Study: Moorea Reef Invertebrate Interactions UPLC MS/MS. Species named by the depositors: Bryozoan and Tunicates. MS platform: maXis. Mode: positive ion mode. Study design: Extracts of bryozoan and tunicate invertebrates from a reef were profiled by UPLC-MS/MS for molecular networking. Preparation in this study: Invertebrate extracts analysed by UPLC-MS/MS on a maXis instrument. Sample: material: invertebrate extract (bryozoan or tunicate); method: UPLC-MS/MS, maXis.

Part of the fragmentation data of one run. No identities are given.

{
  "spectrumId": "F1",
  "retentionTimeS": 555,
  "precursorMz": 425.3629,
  "masses": [425.361, 422.145, 421.250, 394.438, 365.737, 356.293, 341.188, 320.857, 306.228, 292.127, 288.923, 256.260, 247.173, 240.261, 216.959, 192.079, 184.071, 179.145, 157.097, 138.092, 109.076, 105.073],
  "heights": [1000, 44, 114, 133, 112, 58, 74, 70, 53, 102, 105, 107, 91, 51, 93, 88, 93, 119, 81, 95, 77, 100]
}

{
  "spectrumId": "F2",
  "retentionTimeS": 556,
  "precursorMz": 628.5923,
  "masses": [628.585, 626.542, 608.603, 568.420, 506.492, 492.468, 491.780, 488.486, 372.357, 358.312, 344.317, 328.356, 312.303, 311.372, 311.292, 295.734, 266.251, 225.120, 195.137, 161.133, 115.085, 95.082],
  "heights": [1000, 122, 138, 124, 185, 127, 140, 138, 143, 135, 310, 135, 148, 122, 209, 130, 130, 140, 138, 130, 140, 119]
}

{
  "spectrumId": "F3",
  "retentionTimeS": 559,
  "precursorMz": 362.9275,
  "masses": [361.269, 361.236, 361.182, 346.310, 340.945, 305.202, 275.258, 255.204, 251.172, 246.729, 243.093, 234.183, 226.951, 221.035, 211.142, 195.098, 188.157, 184.076, 158.964, 147.088, 143.082, 90.981],
  "heights": [428, 367, 479, 449, 143, 500, 490, 449, 337, 561, 153, 694, 755, 469, 275, 479, 541, 398, 1000, 347, 306, 490]
}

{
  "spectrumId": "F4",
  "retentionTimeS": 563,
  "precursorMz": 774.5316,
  "masses": [772.586, 772.500, 771.604, 771.556, 771.517, 720.509, 719.491, 717.477, 703.379, 661.380, 595.464, 591.451, 564.547, 563.539, 212.059, 196.070, 185.077, 184.072, 155.112, 139.113, 133.101, 95.006],
  "heights": [58, 101, 62, 47, 80, 48, 60, 51, 46, 72, 45, 60, 64, 48, 44, 48, 70, 1000, 48, 48, 42, 43]
}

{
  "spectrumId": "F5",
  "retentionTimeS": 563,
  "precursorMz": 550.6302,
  "masses": [550.627, 548.850, 548.328, 533.315, 519.823, 509.221, 495.350, 483.347, 436.381, 370.453, 327.290, 311.305, 280.196, 276.941, 249.143, 237.141, 218.917, 207.141, 181.077, 155.106, 124.048, 93.000],
  "heights": [1000, 91, 77, 77, 104, 77, 84, 102, 86, 84, 102, 95, 77, 79, 75, 77, 124, 77, 71, 79, 82, 88]
}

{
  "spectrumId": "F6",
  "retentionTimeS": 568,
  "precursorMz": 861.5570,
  "masses": [861.548, 859.601, 858.596, 791.551, 675.346, 605.407, 582.241, 581.238, 563.243, 528.302, 527.297, 472.271, 472.237, 471.235, 443.304, 442.299, 441.297, 416.175, 415.174, 335.116, 263.054, 184.073],
  "heights": [93, 103, 152, 93, 100, 132, 175, 203, 151, 191, 367, 86, 120, 217, 194, 371, 1000, 107, 274, 100, 87, 210]
}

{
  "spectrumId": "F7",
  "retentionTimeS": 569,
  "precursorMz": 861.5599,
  "masses": [861.551, 858.665, 858.578, 799.552, 799.510, 789.539, 584.354, 581.227, 527.293, 471.236, 443.305, 442.374, 442.302, 441.295, 430.908, 415.181, 363.177, 323.187, 244.994, 226.946, 184.071, 115.078],
  "heights": [141, 84, 116, 87, 147, 90, 75, 83, 142, 81, 270, 69, 311, 1000, 113, 101, 69, 73, 167, 98, 210, 86]
}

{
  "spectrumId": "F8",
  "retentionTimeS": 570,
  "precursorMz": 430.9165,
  "masses": [428.255, 415.266, 403.184, 331.199, 311.284, 291.172, 277.218, 267.707, 255.045, 251.097, 248.127, 246.154, 240.918, 226.960, 179.161, 159.185, 158.962, 90.977, 62.019],
  "heights": [392, 256, 240, 128, 352, 472, 112, 80, 224, 440, 376, 272, 264, 488, 352, 80, 1000, 336, 248]
}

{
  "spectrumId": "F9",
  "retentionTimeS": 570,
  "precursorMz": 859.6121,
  "masses": [857.670, 856.580, 799.516, 798.606, 791.571, 789.563, 766.980, 760.516, 605.408, 483.339, 462.920, 443.301, 442.302, 441.295, 363.143, 353.214, 267.060, 221.118, 185.079, 184.074, 147.020, 146.977],
  "heights": [143, 96, 113, 102, 89, 92, 79, 76, 75, 75, 97, 128, 490, 1000, 75, 94, 84, 83, 139, 229, 73, 79]
}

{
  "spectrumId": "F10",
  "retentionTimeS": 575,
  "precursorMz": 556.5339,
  "masses": [556.533, 554.443, 554.377, 312.293, 311.341, 311.294, 302.238, 298.276, 297.276, 284.265, 284.169, 283.261, 270.286, 263.123, 256.275, 216.926, 202.244, 200.108, 184.214, 184.068, 172.975, 146.972],
  "heights": [285, 119, 121, 316, 119, 1000, 111, 162, 111, 162, 114, 879, 124, 111, 124, 114, 129, 114, 109, 129, 121, 129]
}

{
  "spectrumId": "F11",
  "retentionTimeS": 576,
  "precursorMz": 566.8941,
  "masses": [564.627, 548.348, 412.269, 313.316, 310.308, 285.300, 284.286, 255.223, 240.147, 237.105, 227.946, 226.950, 187.149, 184.071, 158.968, 157.112, 147.124, 146.110, 145.101, 142.939, 109.103, 90.980],
  "heights": [171, 182, 202, 209, 213, 174, 174, 163, 221, 186, 174, 1000, 178, 155, 271, 163, 233, 225, 190, 186, 186, 174]
}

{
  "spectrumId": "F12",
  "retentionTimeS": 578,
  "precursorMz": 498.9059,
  "masses": [497.348, 496.346, 492.697, 457.285, 385.170, 313.302, 294.211, 233.082, 226.949, 221.124, 182.053, 181.072, 181.050, 169.047, 158.967, 138.059, 137.063, 130.110, 109.066, 107.082, 95.068, 94.859],
  "heights": [292, 169, 182, 195, 169, 220, 174, 153, 267, 199, 305, 199, 1000, 148, 470, 216, 203, 216, 259, 144, 212, 203]
}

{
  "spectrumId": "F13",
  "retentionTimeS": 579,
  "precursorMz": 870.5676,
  "masses": [826.609, 813.600, 807.643, 805.570, 804.592, 803.568, 802.570, 802.192, 778.318, 743.508, 741.459, 731.603, 720.509, 499.093, 441.296, 413.322, 289.213, 265.100, 226.950, 213.109, 186.135, 184.071],
  "heights": [240, 302, 547, 349, 417, 495, 838, 307, 260, 349, 224, 323, 250, 286, 391, 250, 224, 250, 245, 240, 271, 1000]
}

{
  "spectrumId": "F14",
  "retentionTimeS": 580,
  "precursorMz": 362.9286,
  "masses": [361.197, 361.159, 360.944, 319.212, 305.180, 300.884, 277.161, 252.182, 227.181, 226.950, 215.172, 193.078, 185.138, 163.152, 161.137, 158.963, 157.099, 149.130, 146.105, 143.077, 131.087, 90.992],
  "heights": [180, 298, 171, 159, 220, 176, 176, 204, 167, 176, 176, 192, 200, 155, 212, 1000, 237, 155, 220, 188, 180, 176]
}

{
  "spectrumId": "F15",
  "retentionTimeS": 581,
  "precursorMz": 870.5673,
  "masses": [811.541, 805.591, 804.583, 803.569, 802.564, 801.575, 786.536, 770.558, 690.258, 685.787, 671.420, 618.747, 588.800, 579.163, 517.441, 507.280, 225.153, 185.078, 184.072, 147.018, 131.986, 130.028],
  "heights": [224, 600, 439, 337, 639, 229, 332, 219, 234, 244, 215, 259, 234, 219, 219, 254, 224, 390, 1000, 244, 224, 254]
}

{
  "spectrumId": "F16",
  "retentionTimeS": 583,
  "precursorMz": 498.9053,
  "masses": [497.368, 497.302, 496.328, 489.401, 481.989, 478.750, 466.427, 453.214, 452.266, 435.895, 376.889, 362.927, 312.197, 291.230, 291.159, 257.918, 226.952, 209.078, 179.073, 169.120, 158.965, 121.104],
  "heights": [240, 90, 199, 104, 92, 121, 153, 97, 136, 124, 97, 90, 99, 102, 92, 99, 1000, 87, 104, 119, 512, 90]
}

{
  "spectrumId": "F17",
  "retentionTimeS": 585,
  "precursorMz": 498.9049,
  "masses": [497.307, 496.324, 467.286, 459.264, 373.995, 315.156, 287.154, 237.163, 230.119, 228.956, 227.949, 226.950, 223.987, 195.095, 184.892, 164.937, 163.078, 158.987, 158.964, 117.086, 109.098, 82.113],
  "heights": [225, 257, 225, 171, 273, 193, 198, 182, 257, 177, 235, 909, 160, 219, 241, 171, 273, 273, 1000, 160, 257, 203]
}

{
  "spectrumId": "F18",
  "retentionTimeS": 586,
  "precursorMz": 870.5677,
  "masses": [867.956, 867.595, 806.599, 805.617, 804.586, 803.572, 802.568, 801.625, 769.460, 744.491, 743.494, 692.712, 613.508, 528.851, 508.349, 384.129, 297.197, 295.126, 283.030, 226.977, 217.100, 184.070],
  "heights": [231, 282, 267, 241, 318, 672, 1000, 359, 256, 251, 308, 241, 313, 287, 313, 277, 318, 220, 236, 236, 220, 241]
}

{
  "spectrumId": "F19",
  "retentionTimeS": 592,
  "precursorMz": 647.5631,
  "masses": [647.559, 645.532, 645.478, 644.617, 644.533, 627.476, 588.521, 559.536, 555.835, 541.486, 516.460, 482.469, 474.745, 395.240, 337.202, 326.866, 323.144, 304.157, 277.159, 242.931, 217.163, 197.090],
  "heights": [1000, 213, 179, 241, 279, 163, 147, 144, 163, 172, 147, 135, 172, 172, 138, 138, 129, 147, 160, 169, 154, 157]
}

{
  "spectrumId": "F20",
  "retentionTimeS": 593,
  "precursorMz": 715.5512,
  "masses": [715.541, 712.544, 656.469, 655.469, 649.564, 648.565, 647.559, 578.566, 555.436, 531.473, 509.490, 478.180, 445.314, 425.264, 380.248, 184.099, 184.073, 165.009, 147.001, 146.984, 120.970, 95.086],
  "heights": [475, 231, 420, 626, 357, 580, 1000, 260, 260, 311, 386, 244, 219, 210, 256, 281, 912, 206, 214, 210, 219, 231]
}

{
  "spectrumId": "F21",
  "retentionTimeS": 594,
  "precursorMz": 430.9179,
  "masses": [414.339, 388.656, 311.297, 289.214, 228.956, 226.950, 219.135, 205.122, 204.058, 192.151, 179.111, 177.130, 177.095, 175.145, 174.135, 165.089, 159.964, 158.965, 155.175, 149.095, 144.093, 59.921],
  "heights": [251, 246, 257, 257, 278, 562, 257, 428, 246, 241, 251, 251, 262, 305, 257, 1000, 251, 647, 278, 241, 300, 246]
}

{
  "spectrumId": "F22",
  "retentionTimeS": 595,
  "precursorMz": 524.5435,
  "masses": [524.537, 521.344, 493.541, 489.454, 482.251, 460.305, 423.416, 390.871, 311.294, 297.269, 286.307, 283.264, 273.199, 269.236, 268.301, 258.277, 240.794, 240.268, 230.246, 218.753, 175.084, 68.098],
  "heights": [387, 159, 166, 137, 153, 137, 153, 144, 1000, 144, 238, 625, 159, 141, 663, 384, 147, 947, 172, 162, 150, 153]
}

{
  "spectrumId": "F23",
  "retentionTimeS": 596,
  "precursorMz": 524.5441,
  "masses": [524.539, 495.403, 359.249, 311.291, 287.312, 286.307, 283.260, 269.300, 268.297, 258.277, 254.290, 241.272, 240.267, 209.892, 209.066, 199.155, 185.886, 160.125, 158.886, 151.146, 112.013, 48.048],
  "heights": [373, 91, 91, 654, 144, 332, 241, 171, 396, 204, 109, 229, 1000, 95, 91, 107, 87, 107, 101, 97, 91, 95]
}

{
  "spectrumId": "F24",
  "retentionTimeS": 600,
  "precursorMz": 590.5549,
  "masses": [590.546, 588.578, 588.508, 587.499, 587.449, 569.493, 500.497, 485.348, 448.198, 417.267, 336.374, 336.331, 313.325, 312.328, 285.295, 284.327, 284.293, 283.263, 279.192, 192.013, 122.104, 88.050],
  "heights": [1000, 287, 384, 415, 139, 139, 162, 165, 182, 153, 185, 259, 213, 335, 199, 165, 744, 205, 185, 142, 148, 145]
}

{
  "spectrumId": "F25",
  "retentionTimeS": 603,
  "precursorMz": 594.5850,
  "masses": [594.581, 592.563, 591.555, 591.384, 575.571, 562.877, 519.571, 487.388, 407.296, 366.323, 350.721, 339.337, 338.342, 288.714, 283.262, 274.271, 257.257, 256.263, 249.228, 237.108, 223.090, 193.076],
  "heights": [1000, 106, 117, 144, 117, 97, 93, 100, 99, 106, 110, 121, 625, 99, 494, 100, 104, 260, 100, 91, 89, 97]
}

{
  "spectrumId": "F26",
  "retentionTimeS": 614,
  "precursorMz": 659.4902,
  "masses": [659.486, 657.625, 657.536, 656.670, 656.616, 649.407, 600.451, 595.582, 593.451, 592.432, 591.427, 590.558, 561.372, 543.440, 503.511, 489.260, 477.308, 375.315, 356.357, 299.254, 205.185, 115.082],
  "heights": [684, 365, 115, 198, 1000, 113, 110, 113, 194, 125, 140, 113, 132, 113, 113, 115, 130, 113, 169, 115, 108, 110]
}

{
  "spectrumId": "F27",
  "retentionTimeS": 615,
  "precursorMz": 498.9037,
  "masses": [497.317, 496.838, 452.020, 428.473, 367.175, 362.275, 347.261, 326.165, 325.160, 321.259, 320.250, 233.073, 231.131, 230.940, 227.946, 226.952, 217.085, 214.886, 213.236, 198.993, 169.000, 158.964],
  "heights": [125, 217, 122, 159, 119, 108, 156, 115, 163, 142, 149, 153, 159, 125, 180, 637, 122, 136, 159, 122, 132, 1000]
}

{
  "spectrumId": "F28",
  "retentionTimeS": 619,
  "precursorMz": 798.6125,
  "masses": [798.601, 744.499, 743.585, 743.493, 742.495, 741.471, 661.461, 619.499, 525.280, 497.353, 436.282, 391.311, 362.923, 323.953, 235.141, 226.949, 185.083, 185.019, 184.071, 158.959, 122.093, 119.084],
  "heights": [1000, 122, 104, 375, 136, 222, 117, 136, 177, 109, 107, 109, 220, 104, 113, 160, 207, 107, 373, 104, 318, 196]
}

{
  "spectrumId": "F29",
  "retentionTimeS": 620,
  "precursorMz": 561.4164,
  "masses": [561.417, 559.484, 558.548, 532.539, 528.380, 502.392, 494.784, 453.248, 450.973, 445.390, 391.276, 354.194, 303.082, 284.290, 281.210, 264.133, 258.187, 256.256, 187.065, 176.987, 165.127, 149.020],
  "heights": [1000, 741, 301, 357, 350, 378, 364, 364, 343, 378, 336, 378, 287, 301, 315, 315, 322, 336, 392, 322, 434, 706]
}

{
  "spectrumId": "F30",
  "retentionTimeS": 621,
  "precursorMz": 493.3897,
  "masses": [493.386, 491.299, 474.278, 438.350, 429.285, 382.301, 382.266, 381.260, 353.389, 353.247, 293.168, 290.976, 270.159, 269.133, 265.188, 249.059, 237.105, 231.131, 223.127, 213.127, 179.070, 123.040],
  "heights": [584, 80, 47, 49, 48, 65, 151, 1000, 53, 54, 49, 48, 49, 162, 47, 48, 54, 53, 131, 50, 60, 47]
}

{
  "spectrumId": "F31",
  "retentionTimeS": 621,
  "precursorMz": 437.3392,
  "masses": [437.338, 435.308, 435.228, 421.254, 417.194, 394.114, 377.314, 355.130, 347.258, 329.165, 322.226, 293.172, 267.119, 250.055, 247.088, 238.728, 202.213, 174.185, 172.042, 169.050, 163.091, 109.099],
  "heights": [1000, 257, 179, 224, 229, 156, 274, 212, 184, 179, 162, 190, 190, 162, 196, 168, 207, 251, 179, 240, 279, 168]
}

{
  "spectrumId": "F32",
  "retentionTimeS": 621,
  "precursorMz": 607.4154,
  "masses": [607.412, 605.517, 605.473, 605.415, 604.533, 541.430, 501.371, 436.249, 363.166, 356.357, 336.326, 328.317, 323.180, 321.245, 293.185, 281.176, 265.169, 203.108, 188.794, 177.930, 145.102, 100.113],
  "heights": [1000, 242, 490, 247, 253, 253, 332, 253, 258, 258, 237, 353, 274, 232, 274, 253, 258, 258, 326, 242, 295, 290]
}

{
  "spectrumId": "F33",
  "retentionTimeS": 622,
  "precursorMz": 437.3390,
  "masses": [437.336, 435.298, 435.244, 430.369, 422.441, 412.373, 411.336, 394.430, 389.182, 377.256, 373.284, 295.218, 267.128, 258.273, 238.104, 235.097, 234.113, 230.252, 195.090, 184.206, 172.047, 166.066],
  "heights": [1000, 223, 148, 190, 158, 168, 103, 126, 135, 132, 123, 135, 129, 110, 116, 129, 132, 139, 152, 148, 148, 129]
}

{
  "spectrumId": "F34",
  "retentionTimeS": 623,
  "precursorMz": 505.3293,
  "masses": [505.330, 503.486, 503.368, 503.326, 503.288, 502.389, 485.453, 470.366, 463.434, 446.364, 439.341, 438.342, 437.335, 371.158, 359.291, 349.273, 261.142, 239.094, 223.083, 217.073, 212.236, 162.997],
  "heights": [234, 168, 129, 156, 156, 129, 126, 129, 132, 120, 123, 431, 1000, 141, 123, 138, 129, 129, 147, 138, 153, 123]
}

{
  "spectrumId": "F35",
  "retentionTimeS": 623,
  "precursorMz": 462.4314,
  "masses": [462.429, 460.270, 460.239, 417.238, 405.231, 403.296, 395.260, 389.252, 377.241, 375.309, 351.175, 349.203, 347.254, 347.147, 321.252, 321.145, 261.065, 247.110, 235.094, 223.062, 189.083, 109.105],
  "heights": [1000, 195, 254, 195, 224, 263, 190, 181, 166, 171, 210, 166, 181, 161, 254, 219, 229, 195, 205, 293, 249, 312]
}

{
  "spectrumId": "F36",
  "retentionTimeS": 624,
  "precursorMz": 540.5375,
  "masses": [540.533, 502.409, 501.387, 351.149, 335.222, 311.331, 285.287, 284.317, 283.266, 272.299, 270.978, 257.261, 256.289, 256.261, 254.277, 243.981, 210.215, 166.094, 158.959, 139.076, 103.094, 74.061],
  "heights": [385, 213, 249, 195, 190, 204, 199, 177, 416, 195, 190, 199, 186, 1000, 190, 235, 177, 190, 380, 186, 213, 190]
}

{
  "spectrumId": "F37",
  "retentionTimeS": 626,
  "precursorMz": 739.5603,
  "masses": [739.567, 737.561, 737.488, 576.426, 575.430, 502.348, 443.268, 418.421, 410.191, 378.284, 375.286, 363.325, 361.275, 293.273, 226.951, 198.976, 185.068, 184.072, 164.001, 162.046, 135.093, 130.021],
  "heights": [434, 370, 451, 306, 347, 289, 324, 289, 295, 405, 457, 283, 809, 289, 838, 301, 301, 1000, 289, 277, 370, 283]
}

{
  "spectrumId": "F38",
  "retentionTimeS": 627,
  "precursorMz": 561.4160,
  "masses": [561.412, 559.496, 559.447, 558.503, 504.270, 489.243, 420.883, 384.137, 379.268, 349.233, 337.160, 304.240, 279.129, 256.295, 243.146, 235.131, 226.949, 184.066, 171.112, 158.967, 112.121, 109.098],
  "heights": [704, 623, 1000, 490, 490, 449, 439, 408, 428, 418, 490, 439, 418, 408, 551, 469, 408, 439, 459, 623, 551, 469]
}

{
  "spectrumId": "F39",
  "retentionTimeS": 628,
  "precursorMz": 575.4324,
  "masses": [575.426, 573.916, 573.859, 573.492, 573.450, 573.415, 515.404, 495.306, 466.857, 465.300, 463.294, 461.351, 372.170, 317.197, 291.173, 278.249, 271.195, 226.952, 207.138, 151.146, 147.078, 107.082],
  "heights": [1000, 149, 140, 166, 359, 137, 157, 157, 137, 222, 242, 149, 149, 137, 152, 134, 140, 344, 195, 149, 146, 137]
}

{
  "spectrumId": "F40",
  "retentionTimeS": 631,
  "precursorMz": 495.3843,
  "masses": [495.381, 493.306, 466.329, 453.253, 452.157, 446.297, 427.881, 345.267, 298.914, 282.305, 264.277, 239.150, 226.951, 195.095, 187.144, 169.084, 163.109, 158.963, 149.136, 135.121, 133.060, 90.977],
  "heights": [540, 188, 145, 156, 163, 174, 177, 141, 170, 156, 210, 207, 1000, 199, 163, 149, 138, 931, 149, 225, 156, 257]
}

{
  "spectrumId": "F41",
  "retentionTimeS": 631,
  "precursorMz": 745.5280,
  "masses": [745.519, 743.553, 742.989, 702.446, 701.469, 687.447, 686.476, 665.446, 599.822, 575.384, 513.265, 507.146, 485.405, 483.182, 457.242, 418.153, 402.302, 268.998, 268.222, 226.950, 196.077, 184.074],
  "heights": [329, 393, 171, 245, 218, 215, 158, 164, 164, 161, 178, 158, 161, 161, 164, 164, 171, 158, 201, 386, 191, 1000]
}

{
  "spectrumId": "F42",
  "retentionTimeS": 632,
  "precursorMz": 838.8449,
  "masses": [836.588, 784.552, 783.530, 714.501, 704.449, 566.887, 565.413, 505.419, 504.994, 498.901, 430.914, 377.202, 372.235, 363.928, 362.924, 294.940, 283.345, 226.951, 185.074, 184.074, 156.031, 112.921],
  "heights": [160, 171, 243, 182, 163, 297, 167, 156, 156, 562, 1000, 160, 163, 156, 673, 251, 179, 304, 156, 936, 160, 194]
}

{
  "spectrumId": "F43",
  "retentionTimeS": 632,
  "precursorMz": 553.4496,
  "masses": [551.642, 551.355, 550.548, 511.230, 491.445, 466.423, 454.367, 451.362, 417.129, 308.197, 283.268, 270.294, 270.186, 268.297, 253.107, 182.053, 181.048, 164.884, 151.048, 137.056, 110.069, 109.067],
  "heights": [325, 423, 264, 239, 227, 288, 251, 374, 313, 215, 264, 251, 215, 239, 233, 307, 1000, 276, 221, 221, 294, 301]
}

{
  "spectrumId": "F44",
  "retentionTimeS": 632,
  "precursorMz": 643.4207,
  "masses": [643.420, 640.584, 601.440, 576.424, 575.429, 502.498, 492.764, 425.080, 373.241, 361.266, 351.216, 330.280, 320.276, 314.320, 300.291, 299.994, 287.148, 262.242, 259.121, 205.116, 195.137, 121.110],
  "heights": [146, 140, 153, 554, 1000, 166, 188, 134, 156, 175, 185, 143, 134, 162, 156, 146, 162, 134, 162, 140, 146, 156]
}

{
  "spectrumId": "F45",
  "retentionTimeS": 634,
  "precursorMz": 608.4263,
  "masses": [608.424, 606.380, 605.521, 605.399, 547.715, 505.415, 487.928, 355.280, 352.396, 324.236, 317.244, 312.321, 284.291, 283.267, 255.144, 205.162, 200.956, 173.134, 149.138, 132.991, 123.044, 106.949],
  "heights": [1000, 203, 162, 252, 207, 154, 214, 154, 207, 150, 154, 334, 248, 248, 158, 165, 158, 169, 169, 214, 195, 199]
}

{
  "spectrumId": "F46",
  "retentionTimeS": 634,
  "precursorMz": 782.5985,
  "masses": [780.595, 723.496, 720.506, 717.578, 603.547, 601.495, 575.427, 561.349, 476.403, 470.888, 405.301, 395.284, 320.166, 275.233, 274.251, 226.948, 207.996, 185.101, 184.074, 151.119, 147.120, 146.982],
  "heights": [202, 142, 101, 97, 134, 101, 112, 101, 114, 99, 233, 99, 108, 131, 116, 175, 95, 97, 1000, 114, 101, 119]
}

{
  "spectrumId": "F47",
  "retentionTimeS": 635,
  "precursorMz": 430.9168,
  "masses": [429.269, 414.497, 375.292, 370.243, 319.181, 315.192, 312.293, 311.299, 298.343, 264.137, 263.177, 260.102, 235.134, 235.094, 226.958, 219.135, 213.161, 184.933, 161.871, 158.964, 137.070, 124.855],
  "heights": [132, 150, 248, 137, 158, 141, 192, 231, 184, 124, 137, 179, 120, 124, 205, 145, 167, 145, 124, 1000, 128, 145]
}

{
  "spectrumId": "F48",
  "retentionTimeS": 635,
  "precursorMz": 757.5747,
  "masses": [757.570, 754.593, 717.486, 690.489, 689.575, 686.443, 575.512, 476.372, 467.885, 464.398, 444.307, 418.198, 414.954, 307.147, 280.933, 269.102, 257.210, 201.055, 184.073, 168.084, 164.007, 145.999],
  "heights": [1000, 85, 150, 85, 90, 74, 74, 87, 79, 105, 74, 78, 88, 76, 83, 81, 74, 76, 397, 76, 83, 96]
}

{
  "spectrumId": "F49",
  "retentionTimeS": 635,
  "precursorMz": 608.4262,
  "masses": [608.420, 549.354, 545.464, 479.311, 430.906, 401.210, 379.190, 351.246, 349.192, 340.149, 326.331, 312.328, 284.288, 270.965, 265.986, 197.140, 196.127, 193.087, 173.129, 131.165, 128.951, 109.105],
  "heights": [1000, 235, 219, 225, 278, 305, 219, 251, 251, 219, 225, 262, 315, 219, 208, 300, 214, 214, 257, 289, 230, 241]
}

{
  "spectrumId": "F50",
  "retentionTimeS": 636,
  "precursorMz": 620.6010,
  "masses": [620.599, 618.471, 617.469, 610.262, 602.553, 583.532, 571.925, 563.386, 540.236, 406.726, 367.271, 337.348, 336.323, 321.744, 311.337, 311.296, 310.278, 273.183, 263.138, 216.928, 146.981, 123.115],
  "heights": [1000, 218, 255, 190, 204, 190, 185, 190, 185, 250, 273, 250, 759, 199, 245, 315, 194, 236, 208, 227, 181, 231]
}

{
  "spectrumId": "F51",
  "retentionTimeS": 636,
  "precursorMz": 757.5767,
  "masses": [757.577, 755.590, 717.478, 687.601, 627.610, 619.514, 615.486, 472.343, 453.299, 430.897, 420.894, 406.289, 401.070, 320.136, 245.172, 226.950, 197.079, 185.081, 184.071, 168.081, 166.061, 121.101],
  "heights": [1000, 201, 328, 196, 196, 338, 221, 245, 201, 196, 216, 240, 196, 216, 201, 211, 201, 216, 819, 284, 211, 270]
}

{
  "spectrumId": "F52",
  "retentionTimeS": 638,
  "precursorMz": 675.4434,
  "masses": [673.593, 673.530, 673.452, 673.298, 672.608, 672.501, 635.441, 419.284, 406.204, 380.337, 364.258, 328.216, 308.246, 239.100, 211.154, 207.104, 187.146, 173.134, 169.101, 143.092, 135.010, 115.089],
  "heights": [602, 1000, 487, 407, 558, 655, 549, 442, 416, 452, 425, 460, 425, 398, 425, 505, 735, 452, 531, 398, 416, 469]
}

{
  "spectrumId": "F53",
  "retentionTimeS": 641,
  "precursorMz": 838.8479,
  "masses": [835.728, 803.737, 775.524, 767.453, 675.431, 645.363, 634.996, 565.205, 498.904, 430.915, 363.934, 362.927, 329.251, 316.287, 313.214, 294.941, 226.972, 226.951, 187.087, 184.072, 159.185, 135.001],
  "heights": [154, 164, 201, 148, 174, 151, 164, 164, 332, 1000, 144, 906, 144, 158, 151, 171, 191, 389, 148, 248, 138, 148]
}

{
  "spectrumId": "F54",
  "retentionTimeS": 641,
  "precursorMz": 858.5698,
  "masses": [855.874, 801.550, 793.584, 792.572, 791.562, 790.572, 788.570, 737.134, 651.443, 651.395, 545.241, 500.365, 455.028, 443.385, 430.914, 377.306, 311.105, 305.132, 291.193, 263.125, 226.954, 147.851],
  "heights": [258, 187, 246, 190, 238, 1000, 262, 202, 214, 210, 187, 234, 179, 194, 393, 194, 179, 179, 206, 230, 389, 175]
}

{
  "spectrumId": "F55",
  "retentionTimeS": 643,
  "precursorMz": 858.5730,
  "masses": [856.736, 855.659, 792.574, 791.577, 790.575, 770.586, 731.498, 728.535, 587.310, 447.901, 430.914, 412.276, 277.115, 269.197, 242.102, 231.089, 226.950, 175.153, 171.120, 158.977, 158.958, 121.104],
  "heights": [319, 286, 286, 1000, 914, 443, 530, 281, 276, 406, 373, 286, 286, 276, 297, 286, 313, 297, 319, 276, 270, 362]
}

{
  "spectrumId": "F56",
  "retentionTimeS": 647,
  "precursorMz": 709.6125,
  "masses": [709.616, 667.469, 655.457, 646.464, 571.478, 517.486, 510.560, 397.333, 379.329, 366.897, 359.136, 262.265, 245.253, 239.063, 226.945, 219.214, 164.009, 158.964, 149.133, 123.090, 120.968, 115.085],
  "heights": [897, 846, 530, 367, 367, 410, 376, 598, 1000, 393, 487, 521, 410, 487, 461, 367, 863, 410, 461, 453, 547, 427]
}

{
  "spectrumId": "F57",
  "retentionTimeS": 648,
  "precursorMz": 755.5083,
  "masses": [753.584, 753.516, 752.652, 752.562, 691.470, 689.493, 622.550, 620.532, 619.527, 512.922, 472.931, 469.301, 465.238, 437.287, 392.291, 361.277, 335.196, 248.161, 226.954, 184.072, 168.081, 160.967],
  "heights": [190, 85, 94, 101, 118, 106, 87, 362, 1000, 85, 82, 82, 91, 82, 87, 85, 85, 92, 103, 136, 98, 82]
}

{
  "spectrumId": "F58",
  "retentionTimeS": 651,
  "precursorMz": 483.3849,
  "masses": [481.404, 481.329, 481.294, 481.251, 456.497, 454.371, 453.367, 452.368, 436.240, 432.849, 411.227, 367.206, 351.194, 345.215, 345.170, 293.205, 275.093, 254.144, 242.111, 187.070, 177.082, 90.944],
  "heights": [367, 311, 544, 1000, 355, 378, 422, 733, 367, 378, 633, 422, 355, 300, 367, 556, 489, 489, 489, 311, 444, 56]
}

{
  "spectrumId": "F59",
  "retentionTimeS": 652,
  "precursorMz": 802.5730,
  "masses": [802.578, 800.638, 799.743, 799.678, 745.536, 745.490, 744.493, 743.494, 742.505, 713.563, 589.477, 529.377, 523.304, 458.362, 316.199, 206.132, 206.015, 195.095, 184.073, 160.997, 146.980, 135.003],
  "heights": [1000, 400, 348, 335, 316, 503, 542, 723, 381, 432, 316, 310, 310, 316, 335, 536, 303, 342, 742, 342, 400, 335]
}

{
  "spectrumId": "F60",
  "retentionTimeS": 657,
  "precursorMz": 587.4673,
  "masses": [587.462, 585.539, 584.588, 584.383, 570.570, 533.315, 511.372, 485.364, 425.260, 373.872, 336.318, 311.319, 311.289, 300.308, 287.312, 285.295, 284.265, 259.166, 234.222, 227.970, 212.146, 168.040],
  "heights": [1000, 273, 393, 606, 300, 280, 267, 320, 307, 313, 273, 347, 600, 300, 327, 347, 600, 300, 267, 333, 267, 307]
}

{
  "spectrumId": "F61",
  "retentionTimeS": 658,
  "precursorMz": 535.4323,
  "masses": [533.421, 533.332, 532.415, 532.378, 472.404, 307.213, 280.766, 279.167, 265.959, 265.259, 264.292, 264.269, 252.280, 251.194, 226.953, 211.208, 194.055, 189.083, 173.139, 158.964, 137.131, 117.049],
  "heights": [895, 772, 702, 684, 807, 737, 842, 719, 772, 789, 982, 789, 982, 719, 772, 929, 684, 684, 1000, 649, 860, 789]
}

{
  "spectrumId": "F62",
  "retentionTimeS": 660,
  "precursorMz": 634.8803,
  "masses": [633.376, 619.312, 606.622, 575.494, 565.480, 379.276, 362.927, 325.222, 324.322, 324.200, 304.264, 228.957, 227.956, 226.952, 219.026, 197.148, 179.177, 161.017, 158.964, 144.081, 123.086, 101.071],
  "heights": [53, 58, 54, 63, 51, 52, 123, 78, 55, 54, 57, 110, 53, 1000, 63, 51, 54, 49, 108, 55, 53, 54]
}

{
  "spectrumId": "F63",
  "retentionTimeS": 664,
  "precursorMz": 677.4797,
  "masses": [677.477, 675.390, 587.325, 554.448, 397.342, 379.329, 368.335, 366.174, 348.278, 340.332, 309.221, 286.121, 285.193, 284.263, 265.246, 253.071, 226.950, 162.026, 139.076, 135.006, 115.087, 111.121],
  "heights": [1000, 153, 159, 183, 243, 342, 169, 176, 150, 173, 186, 146, 203, 146, 193, 236, 272, 266, 166, 365, 326, 193]
}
